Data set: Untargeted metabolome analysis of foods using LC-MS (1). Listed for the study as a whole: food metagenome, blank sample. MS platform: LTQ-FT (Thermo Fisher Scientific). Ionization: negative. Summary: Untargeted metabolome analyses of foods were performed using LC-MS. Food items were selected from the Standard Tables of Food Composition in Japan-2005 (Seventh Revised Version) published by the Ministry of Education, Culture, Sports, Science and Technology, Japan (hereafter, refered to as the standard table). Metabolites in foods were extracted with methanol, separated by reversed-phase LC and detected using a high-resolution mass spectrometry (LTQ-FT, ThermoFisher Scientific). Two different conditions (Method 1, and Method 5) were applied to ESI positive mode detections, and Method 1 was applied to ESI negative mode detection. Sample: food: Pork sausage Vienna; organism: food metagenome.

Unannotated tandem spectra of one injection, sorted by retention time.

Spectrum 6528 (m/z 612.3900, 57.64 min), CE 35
big peaks (>33%) at m/z 508.4410.
mid-size peaks (8-33%) at m/z 568.3904.
small peaks (<8%) at m/z 392.2384 524.1021 566.1999 567.1922 570.3451 576.5236 577.1586 585.9525 594.7862 609.9689.

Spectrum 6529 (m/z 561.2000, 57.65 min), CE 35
big peaks (>33%) at m/z 508.3989.
mid-size peaks (8-33%) at m/z 509.3789 510.4274 511.4438 515.0396.
small peaks (<8%) at m/z 279.2390 343.4198 385.1935 473.3833 476.8223 493.7016 498.1165 524.7346 543.6619 545.9902 547.0968.

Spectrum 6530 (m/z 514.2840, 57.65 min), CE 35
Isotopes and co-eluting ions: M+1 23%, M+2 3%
big peaks (>33%) at m/z 351.9540 354.2771 431.3933 480.1411 497.3597 498.3674 499.3871.
mid-size peaks (8-33%) at m/z 275.2565 329.3280 355.3865 389.8884 401.4068 404.4070 412.2977 413.3984 414.4768 415.3660 432.1827 433.4221 466.3636 472.2905 478.0888.
small peaks (<8%) at m/z 320.1205 324.3898 336.2367 337.2161 393.4858 481.0561.

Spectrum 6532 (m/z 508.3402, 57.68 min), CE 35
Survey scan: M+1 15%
big peaks (>33%) at m/z 283.3532.
small peaks (<8%) at m/z 421.1180 464.3342 472.0205 490.5247.

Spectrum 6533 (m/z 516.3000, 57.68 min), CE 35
big peaks (>33%) at m/z 353.3019 354.3902 413.3749 480.1590 497.5018 498.4450.
mid-size peaks (8-33%) at m/z 231.1495 324.3636 351.0522 352.2602 369.1543 370.4116 372.3488 380.3306 389.3311 395.4526 408.3848 412.3536 414.3018 415.4564 430.8916 433.5198 446.3276 451.2173 478.3223 481.2316 513.5733.
small peaks (<8%) at m/z 302.1304.

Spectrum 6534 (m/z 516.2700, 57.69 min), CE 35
big peaks (>33%) at m/z 353.0876 354.3959 497.3216 498.4129.
mid-size peaks (8-33%) at m/z 300.8604 336.2697 369.0854 370.4106 371.4103 372.3124 413.3870 415.4515 431.4368 433.3636 478.1357 480.0073 483.3740.
small peaks (<8%) at m/z 338.0370 351.3724 356.4238 394.2328 401.4700 402.9099 408.4298 426.0642 451.4731 460.0109 513.4328.

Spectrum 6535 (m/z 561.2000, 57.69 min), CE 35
big peaks (>33%) at m/z 508.3869.
mid-size peaks (8-33%) at m/z 509.4151 510.4118 514.7025.
small peaks (<8%) at m/z 440.4362 455.3948 461.0515 481.2447 486.9720 493.0057 498.8675 500.5805 504.9360 516.4921 517.4232 524.4611 525.4260 542.8129 543.8267 546.4732.

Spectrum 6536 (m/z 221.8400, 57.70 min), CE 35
big peaks (>33%) at m/z 177.0566 204.9476.
mid-size peaks (8-33%) at m/z 124.9758 131.0437 150.1948 154.1368 173.8061 175.0665 177.9005 186.0023 193.1168 201.9783 206.8966.
small peaks (<8%) at m/z 96.8876 136.9290 151.1220 155.0755 162.8538 175.8301 179.1808 183.1924 184.9343 194.2242 206.1185.

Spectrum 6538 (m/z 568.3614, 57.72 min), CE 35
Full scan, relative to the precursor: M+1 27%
big peaks (>33%) at m/z 508.4060.

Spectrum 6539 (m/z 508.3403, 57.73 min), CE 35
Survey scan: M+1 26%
big peaks (>33%) at m/z 311.3684 464.4260 470.0904 472.2435 478.3338.
mid-size peaks (8-33%) at m/z 152.8843 224.2380 227.0597 242.0150 354.0113 381.0897 413.3888 418.2513 421.3380 422.1842 431.3045 432.3565 434.4579 448.2041 454.3486 462.1286 471.3583 480.1552 490.4316.
small peaks (<8%) at m/z 322.3508 386.8032 441.1852 462.9109.

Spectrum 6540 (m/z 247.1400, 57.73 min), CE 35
big peaks (>33%) at m/z 229.1115.
small peaks (<8%) at m/z 231.0977.

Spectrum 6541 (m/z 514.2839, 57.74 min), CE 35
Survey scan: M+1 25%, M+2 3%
big peaks (>33%) at m/z 372.3084 470.1754 480.0709 496.1556 497.4804 498.4687.
mid-size peaks (8-33%) at m/z 274.3101 301.3741 324.3669 336.3319 346.2764 353.3906 355.3303 364.2061 373.2342 386.3229 394.1045 402.4547 413.4574 414.4820 415.4685 431.4998 433.3986 444.3774 466.6658 478.2179 483.8889 499.3304.

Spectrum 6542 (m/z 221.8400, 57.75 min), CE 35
big peaks (>33%) at m/z 203.8354.
mid-size peaks (8-33%) at m/z 177.0878 202.9740 205.1911 206.2210.
small peaks (<8%) at m/z 97.0097 101.0147 111.0432 122.0238 124.9386 147.0871 161.9138 173.9969 177.9144 179.0789.

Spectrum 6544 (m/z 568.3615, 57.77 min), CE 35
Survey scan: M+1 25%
big peaks (>33%) at m/z 508.4682.

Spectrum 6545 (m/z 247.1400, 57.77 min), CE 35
big peaks (>33%) at m/z 229.1393.

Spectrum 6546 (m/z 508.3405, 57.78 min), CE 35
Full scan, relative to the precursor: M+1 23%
big peaks (>33%) at m/z 283.3203.
small peaks (<8%) at m/z 224.1227 311.1458 462.0678 464.3417 472.2110 491.2390.

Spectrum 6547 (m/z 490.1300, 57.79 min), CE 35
big peaks (>33%) at m/z 454.3139.
mid-size peaks (8-33%) at m/z 446.3346.
small peaks (<8%) at m/z 277.8935 359.2551 399.3456 443.7928 453.7063 455.2219 472.2403.

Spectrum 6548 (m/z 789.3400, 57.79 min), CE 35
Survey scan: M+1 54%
big peaks (>33%) at m/z 745.3978.
mid-size peaks (8-33%) at m/z 770.8591.
small peaks (<8%) at m/z 672.5111 693.3746 695.2659 697.1726 709.5380 724.6728 727.2827 757.5251 771.7547 787.7607.

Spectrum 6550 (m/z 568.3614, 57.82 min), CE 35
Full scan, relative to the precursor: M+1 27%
big peaks (>33%) at m/z 508.3976.

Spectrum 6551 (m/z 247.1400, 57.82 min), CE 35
big peaks (>33%) at m/z 229.1321.
small peaks (<8%) at m/z 231.1555.

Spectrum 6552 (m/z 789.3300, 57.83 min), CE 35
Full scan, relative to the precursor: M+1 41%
big peaks (>33%) at m/z 745.4791.
mid-size peaks (8-33%) at m/z 770.7304.
small peaks (<8%) at m/z 355.4371 441.1728 485.0343 521.4033 534.6855 581.3712 613.2949 652.8167 692.1041 692.9396 713.3952 746.5727 768.8472.

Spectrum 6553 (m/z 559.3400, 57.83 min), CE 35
big peaks (>33%) at m/z 508.4255 509.3784.
small peaks (<8%) at m/z 431.0573 512.6815 524.1753 541.3512 543.2281.

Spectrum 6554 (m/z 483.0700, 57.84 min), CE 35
big peaks (>33%) at m/z 424.8664 437.3511 447.2190 464.1830 465.0580.
mid-size peaks (8-33%) at m/z 151.9781 159.0209 328.0940 363.1776 371.1211 385.0647 395.0006 396.2352 399.1949 400.8617 407.1697 409.0000 410.0785 415.0921 419.6810 423.3839 438.2259 439.2455 446.3769 448.2197 450.3139 455.5407 457.2376.

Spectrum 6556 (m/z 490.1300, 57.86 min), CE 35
big peaks (>33%) at m/z 454.1963.
mid-size peaks (8-33%) at m/z 446.3313.
small peaks (<8%) at m/z 402.2591 421.9172 447.1852 452.0806 473.2831.

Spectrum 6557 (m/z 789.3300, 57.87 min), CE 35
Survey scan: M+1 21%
big peaks (>33%) at m/z 745.3975.
small peaks (<8%) at m/z 456.9792 503.5746 514.0860 521.2757 593.0129 652.3506 716.1489 756.9723 771.2968.

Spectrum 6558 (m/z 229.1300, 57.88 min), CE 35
big peaks (>33%) at m/z 169.0587 185.0812 211.0486 213.1522.
mid-size peaks (8-33%) at m/z 74.9302 183.0924 213.9944.
small peaks (<8%) at m/z 128.9595 173.0882 193.1579.

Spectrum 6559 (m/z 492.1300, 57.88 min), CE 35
big peaks (>33%) at m/z 454.2206 455.4786 456.2083.
mid-size peaks (8-33%) at m/z 448.2876.
small peaks (<8%) at m/z 342.1141 344.7144 386.0808 412.3042 416.0724 424.9018 431.2412 445.3230 446.1361 447.2521 449.5273 461.2126 473.4228 474.0883 475.1833 477.1870 478.2610.

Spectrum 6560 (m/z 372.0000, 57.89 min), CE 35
big peaks (>33%) at m/z 336.1609.
mid-size peaks (8-33%) at m/z 335.4176 353.3238 354.3571 357.2835.
small peaks (<8%) at m/z 271.2028 283.9641 325.1289 327.2975 334.2491 343.2444 355.3678 356.4185.

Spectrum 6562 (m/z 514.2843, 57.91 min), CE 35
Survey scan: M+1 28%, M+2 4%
big peaks (>33%) at m/z 478.3163 496.3466 497.4395.
mid-size peaks (8-33%) at m/z 351.3126 353.2240 354.4298 370.3488 371.4219 412.4714 430.4652 432.3515 453.7031 468.3655 470.3818 471.2142 476.1888 495.7163.
small peaks (<8%) at m/z 215.2435 315.1689 343.2944 388.4710 403.2745 411.1193 418.2765 433.3973 442.3665 464.4855 479.1981.

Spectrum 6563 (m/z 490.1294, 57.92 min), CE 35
big peaks (>33%) at m/z 454.2707.
mid-size peaks (8-33%) at m/z 446.3217.
small peaks (<8%) at m/z 429.2392 452.2688 455.2749 472.0813 473.1371 476.0557.

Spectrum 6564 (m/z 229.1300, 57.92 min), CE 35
big peaks (>33%) at m/z 169.0714 185.0645 211.1190 213.0642.
mid-size peaks (8-33%) at m/z 74.9101 92.9154.
small peaks (<8%) at m/z 134.8234 151.0752 166.9523 183.1448 199.1302 201.1021 209.1381 212.1921 214.1285.

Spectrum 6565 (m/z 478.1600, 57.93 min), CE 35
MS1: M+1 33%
big peaks (>33%) at m/z 434.2210.
mid-size peaks (8-33%) at m/z 285.1907.
small peaks (<8%) at m/z 253.0694 370.3231 406.2321 416.1509 442.1628 459.5291 460.6787.

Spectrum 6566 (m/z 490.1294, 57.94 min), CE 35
big peaks (>33%) at m/z 454.2632 456.3064.
mid-size peaks (8-33%) at m/z 403.4939 445.5187 448.2517 473.9374.
small peaks (<8%) at m/z 267.3065 295.2887 342.1084 356.1671 392.3409 404.3231 407.0266 418.4211 424.4549 430.4142 434.2152 446.3793 447.1421 455.1922 465.2571 466.1323.

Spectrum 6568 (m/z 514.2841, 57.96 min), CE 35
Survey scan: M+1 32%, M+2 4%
big peaks (>33%) at m/z 353.1683 370.2847 476.2062 478.2831 496.4072.
mid-size peaks (8-33%) at m/z 264.0824 285.8708 318.3282 320.0982 339.9357 354.3642 377.4094 382.3956 386.1622 394.4186 400.4263 403.1384 418.8198 425.3149 431.3737 432.4113 464.5277 471.0190 479.1411 482.1473 485.0293 497.3822 503.2244.

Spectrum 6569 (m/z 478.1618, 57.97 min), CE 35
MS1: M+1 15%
big peaks (>33%) at m/z 434.2836.
small peaks (<8%) at m/z 285.1782 406.1657 416.2205 442.1533.

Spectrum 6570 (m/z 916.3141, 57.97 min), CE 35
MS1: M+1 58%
big peaks (>33%) at m/z 609.2089 665.0925 782.0478 805.7061 898.1909 899.6490.
mid-size peaks (8-33%) at m/z 702.4349 787.5828 854.0607.
small peaks (<8%) at m/z 304.2882 864.2017.

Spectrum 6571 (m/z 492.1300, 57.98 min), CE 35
big peaks (>33%) at m/z 454.1658 456.2872.
mid-size peaks (8-33%) at m/z 448.3607 455.3160 457.1169 473.7991.
small peaks (<8%) at m/z 162.1510 179.9683 219.9847 366.0371 369.3347 403.6945 407.0871 418.2241 442.0407 445.0791 446.4181 447.7416 462.4781 474.7514 475.7205 488.9984.

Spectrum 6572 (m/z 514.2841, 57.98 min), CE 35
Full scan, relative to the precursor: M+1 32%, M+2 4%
big peaks (>33%) at m/z 497.1014.
mid-size peaks (8-33%) at m/z 260.2162 304.9459 318.3410 351.3062 353.4124 414.3966 424.9570 427.0381 443.7350 469.1382 471.3527 472.1795 477.1417 478.4515 479.1765 480.1505 497.9612 500.1857.
small peaks (<8%) at m/z 338.3423 354.0918 363.4247 369.2648 408.1779 419.3012 446.7283 455.4651 465.1980.

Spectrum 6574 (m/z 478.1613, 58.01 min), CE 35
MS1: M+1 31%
big peaks (>33%) at m/z 434.2077.
small peaks (<8%) at m/z 285.1037 416.1586 442.0578.

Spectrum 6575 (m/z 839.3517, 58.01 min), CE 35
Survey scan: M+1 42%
big peaks (>33%) at m/z 460.5463 767.5029.
mid-size peaks (8-33%) at m/z 254.0656 272.2162 351.4050 459.8962 532.4614 710.7214 749.4507 821.4012.
small peaks (<8%) at m/z 269.0458 342.0576 516.2609 526.3899 545.4986 565.3568 566.4137 599.7252 638.2513 643.3571 679.6246 726.2333 773.4172 793.9647 817.0167.

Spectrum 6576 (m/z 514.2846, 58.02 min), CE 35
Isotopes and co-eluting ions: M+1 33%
big peaks (>33%) at m/z 470.5148 476.2490 478.1891 496.1578.
mid-size peaks (8-33%) at m/z 256.9321 272.2521 287.2079 312.0577 323.3519 330.0418 330.6742 348.2542 352.1278 353.3495 358.1337 369.1033 371.1724 412.2363 423.8783 439.9022 440.7330 449.9656 454.3199 456.8929 467.7327 479.1845 495.2153 499.7371.

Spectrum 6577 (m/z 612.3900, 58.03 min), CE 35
big peaks (>33%) at m/z 508.4059.
mid-size peaks (8-33%) at m/z 573.9506.
small peaks (<8%) at m/z 272.0940 467.0439 516.9402 524.0878 550.0748 566.0394 566.7412 568.5422 576.1212 581.2902 589.2205 594.1898 595.5035 596.2705.

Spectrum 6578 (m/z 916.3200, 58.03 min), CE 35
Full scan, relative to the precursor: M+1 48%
big peaks (>33%) at m/z 580.2369 638.7855 665.2167 720.0076 848.3990 856.7051 866.5441 879.3818 880.2523.
mid-size peaks (8-33%) at m/z 259.2751 315.2623 353.2823 551.5292 660.8790 721.7960 768.4022 813.6935 824.0471 831.1870 869.8117 889.4722 895.8506 898.0654.
small peaks (<8%) at m/z 892.3015.

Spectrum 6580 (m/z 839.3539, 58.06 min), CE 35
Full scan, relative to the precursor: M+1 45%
big peaks (>33%) at m/z 460.4623 767.4258.
mid-size peaks (8-33%) at m/z 272.1690 488.2754 532.2249 566.4039 777.2715 821.2245.
small peaks (<8%) at m/z 254.3014 306.1731 351.3087 416.3259 463.3241 501.5250 532.9412 546.7472 648.4431 680.7482 684.6915 710.5466 749.0792 753.3188 758.7610 803.3954 807.0488 814.3659 820.5118 821.9249.

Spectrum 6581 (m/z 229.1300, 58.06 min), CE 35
big peaks (>33%) at m/z 169.1302 185.0943 211.1277 213.1820.
mid-size peaks (8-33%) at m/z 74.8947 92.8625 183.1217 192.9918 212.2012.
small peaks (<8%) at m/z 110.9197 113.0560 115.0054 151.1575 167.0277 168.1067 187.1487 201.0395 202.8555 214.0899.

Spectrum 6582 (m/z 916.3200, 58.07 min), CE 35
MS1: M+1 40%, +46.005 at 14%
big peaks (>33%) at m/z 326.3481 392.3156 409.4319 546.5893 563.4978 607.0099 798.4177 804.5493 833.5950 859.2350 869.5488 880.4808 884.2780 898.4795.
mid-size peaks (8-33%) at m/z 495.7783 659.4906 816.5041 848.3890 854.3965 867.9235.

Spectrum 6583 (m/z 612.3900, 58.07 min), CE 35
big peaks (>33%) at m/z 508.4792.
small peaks (<8%) at m/z 249.0147 283.1758 327.2444 433.1281 437.1589 438.2347 465.9322 474.3308 482.9365 484.1819 485.1957 495.3263 510.2967 532.0297 552.2479 566.0496 568.4141 573.7422 576.4096 594.9810 598.2366.

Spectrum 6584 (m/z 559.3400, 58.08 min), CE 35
big peaks (>33%) at m/z 508.4373 509.3998.
mid-size peaks (8-33%) at m/z 513.2645.
small peaks (<8%) at m/z 289.3171 487.3194 495.0150 499.4030 515.2050 521.2358 523.1849 523.9541 527.6251 540.6552 541.4913.

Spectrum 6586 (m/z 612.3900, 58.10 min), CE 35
big peaks (>33%) at m/z 508.4288.
mid-size peaks (8-33%) at m/z 566.0403.
small peaks (<8%) at m/z 394.0067 458.2783 483.1303 493.9152 543.0960 550.6568 552.4026 553.8373 565.3371 568.3394 590.1617 593.5594 597.8217.

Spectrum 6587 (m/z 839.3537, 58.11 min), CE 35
big peaks (>33%) at m/z 460.3710 767.3364.
mid-size peaks (8-33%) at m/z 297.1030 351.4001 488.4365 532.2983 566.2763 594.2034 710.4478 793.3338 802.8386 821.4053.
small peaks (<8%) at m/z 253.8683 255.0399 306.1790 510.2558 624.7745 638.5919 656.0397 748.2933 749.3790 759.3098 773.3619 779.0591 790.9882 795.1183 800.5681 824.3088.

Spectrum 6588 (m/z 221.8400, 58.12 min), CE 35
big peaks (>33%) at m/z 122.8913 177.1683 204.8922.
mid-size peaks (8-33%) at m/z 93.1316 97.0415 159.1031 175.2113 182.8490 183.7880 193.0261 194.1115 205.8597.
small peaks (<8%) at m/z 100.8900 162.0184 180.0249.
